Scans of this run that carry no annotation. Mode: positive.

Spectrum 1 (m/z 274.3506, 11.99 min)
88.101 100
89.102 38
218.167 51

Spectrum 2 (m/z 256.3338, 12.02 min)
83.114 60
88.100 88
89.081 56
103.098 72
123.150 74
135.152 100
193.218 75
196.224 56
239.217 49

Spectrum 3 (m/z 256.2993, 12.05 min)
85.078 6
85.110 7
86.112 10
88.088 7
95.099 5
105.082 7
111.132 5
125.152 5
163.169 7
165.154 7
179.135 3
195.157 8
230.278 8
239.186 9
256.297 100

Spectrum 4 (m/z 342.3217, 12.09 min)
95.086 30
115.059 16
121.068 13
133.082 15
163.151 17
166.125 20
219.077 14
268.295 23
268.317 26
269.306 13
301.145 8
325.290 100
328.091 5
342.317 50

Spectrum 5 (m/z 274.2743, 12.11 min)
100.076 10
102.948 7
105.071 10
136.077 5
157.099 7
248.942 8
272.264 9
274.276 100

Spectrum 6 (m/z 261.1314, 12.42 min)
116.074 100
139.073 86
167.023 62
226.114 36
229.148 52
231.905 84
232.888 66
238.882 44
259.123 68

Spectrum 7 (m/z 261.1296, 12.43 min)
141.071 11
221.918 16
249.914 4
261.132 100

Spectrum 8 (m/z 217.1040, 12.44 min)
113.964 5
151.935 11
152.900 18
156.076 14
168.931 14
217.103 100

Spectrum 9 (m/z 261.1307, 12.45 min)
123.116 11
166.978 13
185.894 12
190.868 16
202.865 15
231.896 24
236.847 11
238.930 11
239.031 13
239.140 12
261.131 100

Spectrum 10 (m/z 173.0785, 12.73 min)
90.902 10
122.015 8
130.062 12
130.943 6
131.931 13
132.960 5
142.964 6
147.854 6
148.976 19
149.985 8
150.012 11
150.961 10
162.984 7
167.951 11
173.080 100

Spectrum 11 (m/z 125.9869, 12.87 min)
83.062 7
84.962 20
103.952 11
115.964 31
116.973 100
117.138 5
119.961 19

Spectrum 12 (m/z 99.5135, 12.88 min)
78.001 22
87.003 21
88.002 9
88.024 10
96.010 100
97.009 76
98.013 8

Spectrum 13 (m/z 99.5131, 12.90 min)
76.937 6
87.005 100
88.006 13
88.022 7
96.010 89
97.010 29

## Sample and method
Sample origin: Homo sapiens
MS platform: maXis
Material: feces (swab extract)
Extract: 90% ethanol-water
Dataset: AMG Veg 500 09222016
Keywords: fecal, American Gut, plant eaters
Repository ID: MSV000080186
